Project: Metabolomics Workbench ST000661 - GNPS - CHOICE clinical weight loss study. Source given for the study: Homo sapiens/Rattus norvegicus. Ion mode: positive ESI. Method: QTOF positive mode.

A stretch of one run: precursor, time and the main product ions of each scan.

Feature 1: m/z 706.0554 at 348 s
86.0991 2
125.0010 5
184.0740 100
185.0771 32
186.0784 15
687.5696 4
703.3470 2

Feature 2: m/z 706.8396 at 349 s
125.0006 3
184.0742 100
185.0770 46
186.0784 39
187.0813 5
688.5729 5
704.3422 4

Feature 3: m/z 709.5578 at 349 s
184.0741 35
185.0788 19
186.0781 20
187.0821 2
496.4992 7
502.4954 5
520.5591 3
526.5144 47
650.5111 100

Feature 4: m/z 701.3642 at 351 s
124.9995 10
184.0745 100
683.6024 6

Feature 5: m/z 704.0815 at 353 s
86.0986 2
125.0006 5
184.0734 100
685.5634 3
701.3441 2

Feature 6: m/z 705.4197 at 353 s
125.0002 4
184.0734 100
185.0765 30
186.0777 13
703.3318 3

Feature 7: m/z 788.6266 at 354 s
124.9999 2
184.0735 40
361.2740 1
449.2664 1
502.3313 3
520.3348 1
599.4989 4
647.4988 25
729.5146 2
730.5551 2
730.5811 1
770.6178 1
782.5664 14
788.6243 100

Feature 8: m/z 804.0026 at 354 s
125.0050 2
184.0727 100
185.0822 3
599.4964 14
745.4816 53
745.5398 72
745.5681 90
782.5724 21
783.5657 51
784.5894 47

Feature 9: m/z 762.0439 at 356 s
125.0002 2
184.0739 22
185.0785 5
502.3294 11
502.4942 4
520.5079 3
599.4990 5
621.9257 4
664.2727 3
682.4342 7
732.5125 7
745.5695 6
759.6448 4
762.0433 100

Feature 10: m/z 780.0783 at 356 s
125.0037 6
184.0732 100
186.0701 14
502.3328 11
502.3438 19
526.3276 12
596.4386 8
596.4685 41
720.4662 39

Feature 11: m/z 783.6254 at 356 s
86.0985 2
125.0005 5
184.0740 100
185.0765 31
781.0883 12

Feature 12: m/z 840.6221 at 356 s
184.0738 15
782.5681 100
840.6133 22

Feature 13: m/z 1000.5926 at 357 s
184.0733 13
627.5347 6
806.5690 100
806.6348 3
1000.6017 27

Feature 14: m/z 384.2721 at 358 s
86.0974 2
118.9213 5
136.9310 2
162.9467 30
180.9601 1
184.0745 3
222.0186 7
262.2525 13
264.2677 3
292.2994 1
375.2673 24
375.2958 2
380.1718 2
384.2731 100

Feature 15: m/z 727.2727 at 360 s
125.0025 8
184.0736 100
543.4892 13
544.5124 33
668.5118 72
725.5638 53

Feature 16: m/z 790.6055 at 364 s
184.0735 36
369.3549 7
404.3895 3
649.5119 6
649.5336 3
732.5521 100

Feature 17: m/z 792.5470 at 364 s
184.0737 42
184.0906 10
185.0772 5
186.0913 3
370.3461 9
603.5339 100
609.4816 33
650.5186 5
651.5339 11
733.4949 11
733.5572 18
734.5577 53
734.5865 9
775.5558 11

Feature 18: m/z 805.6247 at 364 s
125.0002 1
184.0735 40
622.4854 2
746.4828 3
787.6160 1
805.6199 100

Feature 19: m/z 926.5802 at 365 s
184.0745 15
732.5529 100
926.5818 21

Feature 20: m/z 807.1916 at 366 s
86.0986 3
125.0005 6
184.0738 100
804.0095 4

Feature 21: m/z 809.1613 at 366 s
86.0989 3
125.0006 5
184.0736 100
185.0769 18
186.0775 7
806.0065 3

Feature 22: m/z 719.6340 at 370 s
124.9992 4
184.0735 100
185.0762 30
186.0771 12
701.5905 6

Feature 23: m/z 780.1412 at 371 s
125.0006 18
166.0612 7
184.0729 100
184.8537 7
185.0759 5
478.3248 8
496.3329 7
502.3241 7
520.3392 2
575.4890 6
756.1738 2
758.5642 69
759.5704 35
760.5829 19

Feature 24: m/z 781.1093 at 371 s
146.9837 7
184.0726 100
185.0755 2
575.4980 15
597.4837 41
721.4744 54
721.5029 10
758.6040 5

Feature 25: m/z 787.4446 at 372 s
127.0074 4
184.0713 100
185.0753 78
186.0794 60
187.0796 19
758.5671 41
785.1151 10

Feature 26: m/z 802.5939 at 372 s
184.0740 25
219.1763 3
802.5871 100

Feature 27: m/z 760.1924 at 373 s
86.0989 3
125.0009 6
184.0740 100
185.0767 18
757.1625 3

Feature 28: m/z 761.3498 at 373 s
86.0985 2
125.0006 5
184.0735 100
185.0765 34
186.0782 21
758.1708 3
759.1506 2

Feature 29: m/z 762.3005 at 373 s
86.0978 4
124.9996 8
184.0728 100
185.0759 39
186.0770 36
187.0824 4
759.1625 6

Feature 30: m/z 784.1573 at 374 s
86.0989 3
125.0002 5
184.0740 100
185.0765 16
781.0904 3

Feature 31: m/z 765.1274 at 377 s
354.2802 2
623.5018 100
624.5073 27

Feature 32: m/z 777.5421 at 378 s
184.0658 16
184.0758 7
185.0763 5
502.3300 26
575.5032 23
759.5305 4
777.5527 100

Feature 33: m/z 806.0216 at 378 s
184.0741 82
622.4845 31
746.4647 20
747.5577 5
784.5701 49
784.5921 10
784.6148 15
785.5797 100
786.5877 15

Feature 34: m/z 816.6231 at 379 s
125.0019 5
184.0741 64
526.3289 3
758.5666 100
808.5806 18

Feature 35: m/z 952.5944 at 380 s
184.0737 12
758.5674 100
952.5900 21

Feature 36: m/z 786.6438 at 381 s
125.0004 5
184.0738 100
185.0765 42
186.0778 19
784.0939 11

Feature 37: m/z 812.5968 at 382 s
184.0734 15
185.0768 4
186.0782 3
341.3073 3
627.5340 35
753.4828 3
809.5811 2
809.6131 1
812.5963 100

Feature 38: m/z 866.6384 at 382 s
184.0733 19
808.5847 100
866.6340 18

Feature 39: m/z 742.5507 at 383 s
184.0733 8
313.2781 2
314.2767 6
315.2806 3
575.5020 7
599.5010 6
600.5031 14
601.5076 100

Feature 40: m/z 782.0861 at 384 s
125.0004 7
184.0740 100
526.3514 11
735.4604 13

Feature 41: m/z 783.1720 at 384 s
125.0023 5
184.0735 100
185.0778 4
502.3384 3
758.5647 4
781.5461 4

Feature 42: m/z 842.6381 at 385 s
184.0730 19
784.5820 100
842.6296 20

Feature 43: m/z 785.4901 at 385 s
86.0990 3
125.0005 8
184.0738 100
185.0761 36
783.0994 14

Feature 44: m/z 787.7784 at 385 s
125.0005 4
184.0740 100
185.0768 44
186.0782 31
187.0811 4
785.0962 7
785.5851 3

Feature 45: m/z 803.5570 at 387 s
184.0737 22
185.0767 2
478.3199 3
478.3377 7
504.3440 3
528.3289 2
528.3456 12
601.5126 3
631.1942 3
675.4342 7
763.4473 6
796.5601 2
796.5911 3
803.5643 100

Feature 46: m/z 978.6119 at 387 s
184.0734 10
784.5844 100
978.6098 20

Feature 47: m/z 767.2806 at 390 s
124.9999 5
184.0732 100
185.0762 11
625.5164 5
626.5203 14
734.5638 4
765.1363 4

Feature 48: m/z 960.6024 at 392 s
184.0741 14
766.5719 100
960.5955 22

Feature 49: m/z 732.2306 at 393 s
86.0987 2
125.0007 4
184.0734 100
185.0792 6
713.6008 4
714.6033 3
729.3004 3
730.2600 4

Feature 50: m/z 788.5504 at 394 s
125.0027 3
146.9813 2
184.0742 34
185.0777 9
186.0768 3
187.0870 1
603.5361 10
605.4902 5
647.5109 1
729.4778 15
729.5142 7
745.4733 1
769.5894 4
788.5528 100

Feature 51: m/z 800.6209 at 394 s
184.0739 68
185.0775 12
186.0779 3
186.0901 2
387.2883 3
742.5723 100
768.6174 4

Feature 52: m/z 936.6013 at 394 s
184.0733 10
742.5692 100
936.6030 20

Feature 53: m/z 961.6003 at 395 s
184.0723 13
185.0789 2
766.5673 20
767.5774 100
767.6322 4
769.5944 4

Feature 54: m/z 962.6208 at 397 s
184.0740 14
768.5891 100
962.6346 19

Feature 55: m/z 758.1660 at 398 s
125.0010 6
184.0740 100
739.6072 3

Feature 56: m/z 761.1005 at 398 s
86.0992 4
125.0011 8
184.0746 100
758.1773 5

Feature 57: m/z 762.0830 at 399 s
86.0989 3
125.0009 6
184.0743 100
185.0769 21
759.1736 4

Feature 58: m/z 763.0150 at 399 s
86.0993 2
125.0007 5
184.0742 100
185.0770 30
186.0782 12
760.1714 4

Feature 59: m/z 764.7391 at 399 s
184.0739 33
185.0765 17
186.0784 18
187.0813 4
579.5333 100
762.1702 2

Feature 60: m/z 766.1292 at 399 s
124.9986 3
127.0052 4
184.0725 34
185.0745 8
186.0784 28
186.0946 7
187.0800 7
327.2799 3
579.5179 12
579.5333 19
580.5406 100
581.5316 6
625.5229 59
764.5910 9

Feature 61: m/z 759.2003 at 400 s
125.0008 3
184.0741 100
185.0768 12
740.6130 4
756.2114 6

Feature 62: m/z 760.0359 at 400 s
125.0010 6
184.0739 100
185.0764 15
186.0778 7
496.3399 2
758.1772 6

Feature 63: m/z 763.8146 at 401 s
125.0011 3
184.0745 100
185.0773 46
186.0786 34
187.0804 5
761.1783 7

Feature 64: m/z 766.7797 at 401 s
125.0010 2
184.0737 93
185.0757 5
186.0781 4
480.3442 3
526.3295 4
577.5204 3
579.5357 6
580.5375 10
581.5425 40
583.5278 4
625.5178 100
707.5104 3
764.1217 2

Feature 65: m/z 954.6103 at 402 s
184.0741 12
760.5833 100
954.6118 19

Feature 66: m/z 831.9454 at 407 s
124.9966 5
184.0725 100
185.0744 14
507.3721 7
648.5732 63
772.5540 72
772.5939 9
786.6168 38
811.5980 3
813.6526 13

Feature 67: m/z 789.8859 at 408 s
125.0003 4
184.0737 100
185.0766 43
186.0779 29
187.0810 3
787.1115 5
787.5964 5

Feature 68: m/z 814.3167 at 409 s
86.1001 3
125.0001 13
166.0606 6
184.0729 100
184.8566 6
185.0761 19
186.0774 13
186.7894 2
341.2998 3
506.3624 6
524.3648 7
526.3231 4
810.5978 88
812.6276 6

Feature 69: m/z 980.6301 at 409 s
184.0730 10
786.5969 100
980.6266 17

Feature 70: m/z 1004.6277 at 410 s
184.0728 11
810.5999 100
1004.6292 20

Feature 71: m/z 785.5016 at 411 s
184.0726 100
185.0763 10

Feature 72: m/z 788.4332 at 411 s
125.0007 4
184.0739 100
185.0767 32
186.0779 12
786.0935 6

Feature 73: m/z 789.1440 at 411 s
86.0983 2
125.0004 5
184.0736 100
185.0765 28
186.0775 11
786.1014 3

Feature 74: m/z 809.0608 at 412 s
86.0972 4
146.9810 19
184.0742 75
185.0763 6
465.2336 5
603.5299 28
625.5164 100
626.5139 9
749.5082 96
806.0022 7
807.1147 9

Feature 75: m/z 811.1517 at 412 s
86.0988 2
125.0004 5
184.0739 100
808.0235 3

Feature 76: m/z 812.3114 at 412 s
86.0988 2
125.0009 5
184.0740 100
185.0766 17
186.0787 3
809.0219 3
810.0307 2

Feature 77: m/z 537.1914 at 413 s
147.0659 17
148.0669 9
221.0836 7
266.0193 6
281.0511 94
282.0518 100
326.9639 16
327.9664 21
341.0179 10
342.0170 14
415.0370 11
416.0356 41
504.1061 59
520.1401 49

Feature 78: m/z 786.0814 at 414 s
125.0003 5
184.0736 100
185.0765 2
784.1030 13
784.1536 4
786.0788 3

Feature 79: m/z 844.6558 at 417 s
184.0735 19
786.5993 100

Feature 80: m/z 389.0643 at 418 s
114.9518 2
116.9688 31
134.9779 5
152.9891 3
195.0362 100
371.0560 15
389.0682 6

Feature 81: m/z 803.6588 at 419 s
124.9990 1
184.0739 27
185.0770 2
186.0800 1
442.3011 1
604.5355 2
744.5444 1
744.5910 1
745.5914 17
797.5963 1
801.0999 1
803.6545 100

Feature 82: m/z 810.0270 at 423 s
125.0015 2
184.0735 100
626.5294 5
750.5112 7
791.6719 6
800.6034 3

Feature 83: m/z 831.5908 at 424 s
184.0746 16
185.0742 2
345.2100 2
506.3645 5
528.3492 1
629.5496 3
648.5679 5
689.4758 3
760.6123 5
772.4903 2
772.5295 2
772.5688 4
773.6154 3
831.5952 100

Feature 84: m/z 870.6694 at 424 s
184.0737 13
812.6177 100

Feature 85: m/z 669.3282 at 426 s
252.2665 9
264.2687 100
270.2807 4
282.2774 17
295.3091 2
441.9698 4
669.3331 75

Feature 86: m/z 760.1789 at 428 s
124.9994 4
184.0728 100
741.6232 4

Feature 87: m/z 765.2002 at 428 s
124.9997 11
184.0727 100
185.0751 31
186.0745 10
579.5509 6
763.5895 20
763.6234 3
763.6419 3

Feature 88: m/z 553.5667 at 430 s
252.2687 4
253.2731 3
264.2685 39
265.2716 41
282.2783 6
283.2822 6
505.5193 3
517.5154 10
535.5266 100

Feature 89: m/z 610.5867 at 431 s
59.0651 18
264.2664 18
283.2623 4
311.2581 16
312.2620 32
313.2670 16
315.2532 6
575.4937 75
593.4968 11
610.5889 100

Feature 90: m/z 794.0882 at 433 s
125.0005 10
184.0739 100
185.0800 5
504.3345 6
506.3676 11
524.3748 10
605.5580 4
653.5474 10
772.5617 3
788.5635 6
788.5813 5
788.6117 85
788.6707 4
794.0924 14

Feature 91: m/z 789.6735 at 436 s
86.0985 2
125.0008 5
184.0740 100
185.0766 28
787.1115 9
